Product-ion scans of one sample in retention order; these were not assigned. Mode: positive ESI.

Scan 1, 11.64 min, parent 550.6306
mz = [87.054,148.983,149.138,175.023,177.117,181.161,186.902,190.026,209.970,230.912,270.246,298.343,308.901,371.166,422.337,520.074,547.405,550.624];
intensity = [0.142,0.135,0.122,0.133,0.144,0.162,0.128,0.124,0.176,0.151,0.135,0.119,0.126,0.149,0.119,0.151,0.128,1.000];

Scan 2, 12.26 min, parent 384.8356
mz = [87.049,107.972,151.071,163.000,193.123,249.027,249.184,297.139,315.094,315.187,339.361,342.110,342.194,343.129,343.199,349.402,367.137,383.275];
intensity = [0.226,0.196,0.189,0.204,0.211,0.211,0.219,0.215,0.222,0.215,0.244,0.193,0.215,0.207,0.237,0.230,0.244,1.000];

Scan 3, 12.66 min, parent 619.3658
mz = [82.968,111.126,162.056,175.004,210.895,217.129,238.887,245.012,282.322,290.139,357.132,377.245,492.546,574.362,575.401,616.584,617.444,619.365];
intensity = [0.222,0.243,0.186,0.192,0.174,0.186,0.180,0.174,0.177,0.174,0.180,0.174,0.273,0.174,0.198,0.270,0.201,1.000];

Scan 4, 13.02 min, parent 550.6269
mz = [124.054,135.016,145.087,158.969,173.077,176.063,184.890,196.004,228.926,230.988,244.055,255.061,289.095,385.175,426.788,524.638,547.376,550.621];
intensity = [0.141,0.151,0.136,0.197,0.124,0.134,0.144,0.156,0.129,0.134,0.122,0.144,0.126,0.178,0.131,0.129,0.126,1.000];

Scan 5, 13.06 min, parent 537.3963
mz = [117.028,155.031,194.009,195.101,197.083,221.244,244.851,275.100,311.289,349.162,369.211,377.236,381.817,426.802,431.273,534.461,535.319,537.397];
intensity = [0.138,0.140,0.115,0.130,0.109,0.109,0.111,0.117,0.181,0.109,0.136,0.111,0.134,0.125,0.111,0.111,0.128,1.000];

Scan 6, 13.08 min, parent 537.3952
mz = [81.078,110.117,135.014,140.070,140.148,178.907,197.081,264.270,272.906,282.275,282.332,285.037,336.808,369.215,481.252,534.365,535.324,537.396];
intensity = [0.025,0.026,0.026,0.024,0.026,0.024,0.025,0.041,0.026,0.023,0.028,0.026,0.034,0.038,0.023,0.026,0.045,1.000];

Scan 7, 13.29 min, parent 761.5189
mz = [49.949,124.042,184.072,190.933,205.797,215.834,216.925,226.948,242.288,247.117,248.120,294.929,296.913,350.812,386.748,537.391,538.400,669.561];
intensity = [0.083,0.191,0.134,0.096,0.082,0.097,0.119,0.131,0.111,1.000,0.174,0.082,0.097,0.089,0.085,0.173,0.085,0.094];

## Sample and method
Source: Mus musculus
MS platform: maXis
Preparation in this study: Frozen duodenum extracted with methanol-water (7:3); reverse-phase C18 LC-MS on a Bruker maXis impact HD, electrospray positive mode.
Material: duodenum tissue
Genotype: germ free
Method: C18 reverse phase, ESI positive, maXis impact HD
Extract: methanol-water (7:3)
Title: GF vs. SPF Mouse Duodenum
Keywords: duodenum, bile acid, mice
